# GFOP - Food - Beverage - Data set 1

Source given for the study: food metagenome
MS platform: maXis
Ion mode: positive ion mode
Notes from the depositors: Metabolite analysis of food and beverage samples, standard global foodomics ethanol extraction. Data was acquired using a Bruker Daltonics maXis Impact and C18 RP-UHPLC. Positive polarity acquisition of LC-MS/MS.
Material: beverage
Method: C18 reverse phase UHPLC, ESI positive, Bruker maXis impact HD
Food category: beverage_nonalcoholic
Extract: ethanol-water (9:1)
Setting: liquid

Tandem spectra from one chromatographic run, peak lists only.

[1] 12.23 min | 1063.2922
{"m_z": [89.061, 133.086, 245.228, 246.231, 263.237, 264.240, 307.262, 308.265, 309.278, 351.287, 613.427, 613.932, 913.665, 919.594, 920.604, 963.627, 964.623, 1059.725, 1060.770, 1061.265, 1061.767, 1063.291],
 "h": [4.19, 9.01, 11.01, 3.89, 16.44, 3.57, 100.00, 17.42, 5.87, 4.17, 4.24, 8.00, 4.03, 17.00, 7.10, 6.79, 4.01, 4.62, 6.85, 5.08, 4.01, 91.16]}

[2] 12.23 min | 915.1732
{"m_z": [133.084, 177.111, 188.101, 245.227, 263.238, 307.209, 307.263, 308.267, 309.279, 482.813, 585.478, 633.429, 657.366, 658.369, 701.387, 702.400, 773.543, 774.046, 774.551, 832.043, 911.950, 915.172],
 "h": [4.57, 3.70, 2.88, 6.94, 11.73, 3.53, 65.60, 17.49, 3.48, 2.97, 6.99, 5.76, 11.63, 3.94, 13.45, 4.52, 4.96, 5.49, 3.14, 3.22, 4.55, 100.00]}

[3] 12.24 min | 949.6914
{"m_z": [109.102, 133.084, 177.111, 189.165, 195.123, 245.226, 263.238, 289.252, 307.262, 308.266, 309.275, 310.281, 945.672, 946.002, 946.186, 946.324, 946.656, 946.992, 947.327, 947.659, 947.999, 949.690],
 "h": [4.63, 6.29, 6.37, 3.92, 4.86, 6.03, 13.85, 4.97, 100.00, 22.41, 26.22, 7.68, 5.87, 4.82, 5.54, 13.26, 17.70, 22.22, 19.25, 11.15, 4.03, 32.08]}

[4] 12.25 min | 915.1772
{"m_z": [89.060, 133.087, 245.224, 263.236, 307.263, 308.263, 309.277, 493.306, 585.491, 586.483, 633.423, 633.924, 657.366, 658.374, 701.388, 773.542, 774.041, 774.550, 831.530, 911.972, 912.626, 915.173],
 "h": [5.10, 6.67, 5.78, 12.49, 52.49, 12.34, 4.36, 3.71, 4.19, 4.10, 7.09, 3.86, 14.50, 2.75, 11.45, 3.42, 3.97, 2.86, 2.99, 3.14, 2.77, 100.00]}

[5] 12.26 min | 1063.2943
{"m_z": [133.086, 161.131, 245.225, 263.236, 264.240, 283.175, 307.262, 308.267, 309.278, 613.426, 613.932, 913.667, 919.598, 920.593, 963.617, 964.624, 1059.408, 1059.732, 1060.758, 1061.272, 1061.766, 1063.290],
 "h": [8.39, 3.44, 9.31, 17.85, 3.90, 2.78, 85.69, 23.35, 7.38, 6.27, 6.35, 4.01, 15.55, 7.53, 6.74, 2.94, 3.07, 4.79, 4.71, 4.29, 5.19, 100.00]}

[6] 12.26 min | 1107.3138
{"m_z": [89.061, 123.113, 133.086, 177.111, 195.124, 245.224, 263.236, 264.242, 281.247, 307.262, 308.264, 309.273, 351.295, 613.425, 919.576, 920.602, 1103.097, 1103.415, 1104.808, 1105.297, 1105.781, 1107.311],
 "h": [7.74, 4.85, 12.65, 4.79, 6.84, 11.08, 22.81, 6.65, 4.88, 100.00, 26.39, 11.38, 5.06, 6.86, 6.98, 7.20, 5.48, 4.67, 6.11, 7.46, 6.32, 76.56]}

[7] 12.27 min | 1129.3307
{"m_z": [133.085, 165.090, 177.110, 179.178, 193.159, 245.223, 263.236, 264.239, 281.248, 307.261, 308.267, 309.276, 327.200, 963.620, 1007.644, 1051.677, 1052.668, 1126.773, 1127.311, 1127.801, 1129.327],
 "h": [5.91, 3.02, 4.25, 3.24, 3.29, 5.24, 16.75, 3.36, 3.31, 100.00, 22.88, 8.48, 3.61, 3.36, 4.35, 5.17, 4.08, 3.81, 4.01, 5.49, 84.62]}

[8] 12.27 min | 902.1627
{"m_z": [133.085, 144.077, 147.115, 177.108, 245.226, 263.237, 307.263, 308.265, 309.272, 493.308, 657.364, 658.373, 701.397, 745.415, 773.539, 774.544, 809.528, 810.028, 877.496, 899.116, 899.307, 902.166],
 "h": [12.18, 3.16, 3.23, 3.50, 8.99, 11.77, 100.00, 24.71, 8.42, 4.74, 10.72, 4.63, 8.80, 3.99, 7.29, 3.57, 4.47, 5.04, 5.68, 4.51, 3.46, 50.88]}

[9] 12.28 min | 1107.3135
{"m_z": [123.116, 133.085, 147.115, 177.110, 239.147, 245.227, 263.236, 264.241, 283.170, 307.262, 308.265, 309.278, 591.417, 919.590, 920.590, 963.630, 1103.073, 1103.431, 1103.762, 1105.295, 1105.790, 1107.317],
 "h": [6.58, 11.80, 5.61, 5.64, 6.77, 11.47, 21.07, 7.49, 7.13, 100.00, 18.05, 8.26, 7.23, 12.67, 6.65, 5.80, 5.35, 6.84, 5.67, 8.53, 5.41, 92.43]}

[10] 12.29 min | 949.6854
{"m_z": [89.060, 133.087, 163.148, 166.089, 177.112, 239.150, 245.229, 263.233, 264.237, 307.262, 308.265, 309.276, 745.426, 946.188, 946.319, 946.652, 947.000, 947.207, 947.332, 947.655, 948.001, 949.693],
 "h": [3.82, 12.92, 3.78, 3.90, 9.21, 5.89, 10.69, 8.00, 4.06, 100.00, 22.71, 21.69, 4.10, 4.68, 11.24, 22.28, 21.46, 4.53, 9.72, 7.49, 5.89, 34.96]}

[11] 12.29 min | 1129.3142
{"m_z": [111.116, 133.088, 135.114, 177.110, 239.146, 245.225, 263.236, 264.241, 281.247, 307.262, 308.265, 309.274, 831.543, 963.631, 1007.664, 1051.682, 1052.672, 1126.806, 1127.292, 1127.413, 1127.799, 1129.327],
 "h": [3.99, 6.50, 3.50, 3.48, 4.21, 12.55, 23.01, 4.58, 5.17, 100.00, 22.90, 5.46, 3.87, 3.81, 3.85, 8.96, 5.26, 5.99, 3.22, 4.32, 4.50, 95.85]}

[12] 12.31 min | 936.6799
{"m_z": [133.087, 151.145, 175.148, 177.110, 188.105, 232.126, 245.222, 263.235, 264.234, 283.264, 307.262, 308.265, 309.276, 504.325, 504.834, 515.318, 655.448, 701.393, 702.392, 745.416, 795.552, 936.678],
 "h": [10.70, 4.06, 3.82, 6.57, 4.13, 4.09, 6.10, 17.50, 4.33, 3.56, 100.00, 17.74, 6.71, 5.57, 3.92, 4.49, 3.66, 14.26, 7.07, 7.04, 3.72, 75.63]}

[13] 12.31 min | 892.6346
{"m_z": [89.059, 95.087, 97.102, 109.102, 133.085, 144.075, 166.088, 177.116, 245.227, 263.237, 307.262, 308.265, 309.269, 625.384, 625.881, 657.364, 658.366, 701.386, 748.706, 833.472, 892.628],
 "h": [3.15, 4.16, 4.95, 3.94, 6.82, 4.31, 4.05, 3.38, 7.13, 9.64, 100.00, 16.77, 5.55, 3.52, 3.26, 3.11, 4.28, 4.54, 3.15, 3.23, 50.93]}

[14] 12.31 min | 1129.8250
{"m_z": [109.099, 133.087, 245.224, 246.231, 263.236, 264.239, 281.245, 283.167, 307.203, 307.261, 308.267, 309.275, 341.230, 1007.636, 1051.673, 1052.672, 1126.786, 1127.302, 1127.797, 1129.824],
 "h": [3.16, 8.10, 7.69, 3.31, 23.50, 6.47, 5.09, 4.46, 3.16, 100.00, 18.92, 10.82, 3.13, 4.41, 10.23, 3.70, 5.32, 5.85, 5.88, 62.38]}

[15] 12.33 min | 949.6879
{"m_z": [95.088, 107.085, 133.085, 177.110, 239.144, 245.224, 263.237, 264.238, 307.263, 308.263, 309.275, 310.277, 669.955, 691.426, 915.671, 946.191, 946.319, 946.656, 946.996, 947.326, 947.656, 949.693],
 "h": [6.73, 3.78, 8.54, 4.43, 3.90, 8.72, 9.28, 5.08, 100.00, 19.48, 22.52, 5.60, 3.56, 3.99, 3.95, 7.33, 8.15, 16.31, 21.74, 17.48, 11.98, 48.51]}

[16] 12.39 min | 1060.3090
{"m_z": [133.086, 149.134, 177.112, 245.223, 263.236, 281.248, 307.263, 308.267, 309.277, 327.199, 613.430, 613.929, 919.602, 920.604, 963.627, 964.625, 1057.720, 1058.062, 1058.392, 1058.727],
 "h": [6.04, 3.38, 4.34, 8.53, 17.16, 3.82, 100.00, 24.88, 8.10, 3.35, 7.12, 6.20, 13.87, 8.37, 6.65, 3.30, 6.51, 8.14, 9.69, 12.16]}

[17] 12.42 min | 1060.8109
{"m_z": [133.089, 147.116, 177.111, 245.228, 263.235, 264.240, 283.264, 307.262, 308.264, 309.276, 613.429, 613.928, 913.662, 914.166, 919.596, 920.603, 963.624, 1057.709, 1058.060, 1058.385, 1058.731, 1059.061],
 "h": [8.23, 3.88, 3.91, 10.46, 16.63, 3.56, 4.07, 100.00, 26.20, 9.58, 9.44, 5.02, 3.47, 4.16, 12.51, 8.00, 7.35, 4.60, 7.19, 9.85, 9.18, 6.06]}

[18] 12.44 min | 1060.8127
{"m_z": [95.085, 133.083, 177.112, 179.177, 239.148, 245.227, 263.234, 264.240, 307.262, 308.265, 309.274, 613.426, 914.665, 919.597, 920.601, 963.614, 964.618, 1057.706, 1058.057, 1058.390, 1058.728, 1059.069],
 "h": [4.28, 5.61, 3.80, 3.72, 4.84, 10.35, 16.66, 4.28, 100.00, 17.72, 6.72, 5.61, 3.99, 19.68, 10.01, 7.01, 4.50, 6.77, 10.97, 11.02, 10.76, 7.79]}

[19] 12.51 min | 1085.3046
{"m_z": [89.062, 121.101, 133.086, 151.096, 177.114, 195.124, 245.225, 263.238, 264.241, 307.262, 308.265, 309.278, 311.291, 1081.738, 1082.077, 1082.400, 1082.773, 1083.287, 1083.395, 1083.716, 1083.781, 1085.306],
 "h": [5.30, 5.04, 20.91, 4.77, 8.74, 7.35, 13.28, 23.18, 4.77, 100.00, 26.12, 6.64, 4.95, 5.35, 4.73, 6.87, 9.67, 5.04, 5.88, 5.17, 8.87, 71.53]}

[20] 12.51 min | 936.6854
{"m_z": [89.059, 93.071, 123.116, 133.086, 161.134, 179.176, 188.103, 239.148, 245.227, 263.237, 264.238, 307.263, 308.267, 309.274, 669.408, 669.896, 701.393, 702.403, 745.401, 853.543, 932.657, 932.994],
 "h": [4.33, 4.57, 4.52, 6.34, 5.59, 4.52, 5.64, 6.24, 10.02, 12.44, 4.43, 100.00, 19.85, 12.72, 5.36, 5.08, 9.97, 4.43, 5.64, 5.55, 5.78, 4.05]}

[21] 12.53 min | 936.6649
{"m_z": [89.060, 133.086, 144.077, 161.132, 166.093, 177.114, 195.123, 245.224, 263.239, 283.172, 305.248, 307.263, 308.269, 309.272, 327.203, 669.407, 669.903, 701.389, 745.414, 853.561, 932.997, 936.661],
 "h": [5.01, 13.79, 4.26, 6.55, 5.40, 4.79, 4.35, 9.05, 15.33, 4.13, 4.75, 100.00, 15.30, 11.95, 4.83, 7.03, 4.13, 7.47, 4.88, 3.82, 4.70, 61.82]}

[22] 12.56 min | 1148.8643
{"m_z": [109.102, 177.110, 239.148, 245.224, 263.237, 264.239, 281.247, 289.248, 307.262, 308.266, 309.274, 701.985, 963.624, 1095.698, 1096.704, 1146.784],
 "h": [3.68, 4.55, 3.33, 12.02, 19.84, 3.18, 6.74, 3.38, 100.00, 23.13, 5.69, 3.46, 3.03, 10.17, 7.32, 3.28]}

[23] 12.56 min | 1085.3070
{"m_z": [89.061, 97.103, 133.087, 149.133, 177.113, 195.121, 239.149, 245.223, 263.237, 283.174, 307.263, 308.266, 309.280, 310.279, 353.295, 936.179, 1082.723, 1082.781, 1083.083, 1083.282, 1083.732, 1085.303],
 "h": [4.14, 3.84, 8.66, 3.75, 5.56, 3.79, 8.15, 5.39, 22.33, 7.42, 100.00, 22.50, 8.66, 3.84, 3.84, 3.45, 5.34, 12.89, 4.53, 8.66, 5.52, 77.73]}

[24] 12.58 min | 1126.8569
{"m_z": [97.102, 109.101, 111.119, 133.087, 149.131, 179.182, 193.153, 245.228, 246.229, 263.234, 264.240, 281.249, 307.262, 308.265, 309.276, 319.220, 699.465, 1051.666, 1052.680, 1123.093, 1123.415, 1123.759],
 "h": [3.81, 4.28, 5.80, 8.90, 3.70, 3.67, 3.32, 9.77, 3.90, 28.12, 6.73, 7.19, 100.00, 20.97, 4.82, 3.35, 4.10, 15.08, 6.93, 6.01, 4.22, 5.08]}

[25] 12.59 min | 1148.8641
{"m_z": [133.090, 163.149, 195.122, 245.227, 263.236, 264.244, 281.248, 307.262, 308.268, 309.274, 1095.698, 1096.708],
 "h": [5.03, 3.27, 3.81, 10.11, 15.88, 3.54, 4.97, 100.00, 21.75, 4.33, 9.74, 5.80]}

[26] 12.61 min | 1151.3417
{"m_z": [97.102, 133.086, 195.123, 245.227, 263.237, 264.239, 281.248, 307.262, 308.266, 309.278, 341.229, 363.245, 701.484, 1095.704, 1096.705, 1147.797, 1149.837, 1151.344],
 "h": [3.31, 3.89, 3.78, 8.25, 20.43, 4.03, 6.39, 100.00, 21.18, 4.21, 5.13, 3.61, 3.25, 11.29, 7.45, 3.42, 3.27, 96.63]}

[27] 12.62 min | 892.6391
{"m_z": [133.085, 144.077, 161.133, 166.089, 177.116, 188.105, 246.224, 263.238, 307.263, 308.267, 309.267, 625.385, 647.420, 657.368, 701.398, 745.418, 747.711, 769.688, 788.025, 788.520, 877.493, 892.633],
 "h": [8.45, 6.16, 3.78, 5.40, 5.94, 4.86, 5.08, 9.84, 100.00, 17.09, 5.04, 4.05, 3.69, 10.12, 3.73, 5.26, 4.36, 5.31, 5.49, 3.51, 3.91, 73.58]}

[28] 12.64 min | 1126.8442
{"m_z": [133.086, 161.131, 177.113, 245.226, 263.237, 264.239, 281.244, 289.252, 307.262, 308.265, 309.278, 333.278, 341.233, 1051.677, 1052.683, 1095.710, 1123.099, 1123.432],
 "h": [5.15, 4.60, 3.48, 9.89, 18.91, 3.30, 5.86, 3.11, 100.00, 25.63, 7.03, 3.82, 3.92, 9.83, 7.17, 3.41, 3.53, 4.05]}

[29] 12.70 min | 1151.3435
{"m_z": [133.087, 161.132, 245.226, 263.236, 264.238, 281.244, 307.261, 308.265, 309.274, 351.290, 701.474, 875.560, 963.616, 1095.698, 1096.698, 1097.706, 1148.858, 1149.317, 1149.788, 1151.340],
 "h": [6.60, 3.17, 5.36, 16.33, 5.45, 5.15, 100.00, 16.08, 10.39, 3.06, 3.59, 3.82, 3.77, 17.27, 6.90, 3.98, 3.43, 4.64, 3.47, 99.37]}

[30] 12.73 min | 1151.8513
{"m_z": [97.104, 111.117, 123.116, 133.084, 177.114, 179.140, 195.122, 239.146, 245.225, 263.235, 281.252, 307.262, 308.264, 309.278, 341.233, 351.290, 1095.693, 1096.695, 1149.325, 1151.848],
 "h": [3.17, 3.42, 3.04, 5.51, 3.65, 3.40, 4.55, 3.81, 7.56, 15.41, 4.70, 100.00, 20.43, 6.49, 3.85, 3.58, 10.55, 6.36, 4.60, 71.51]}
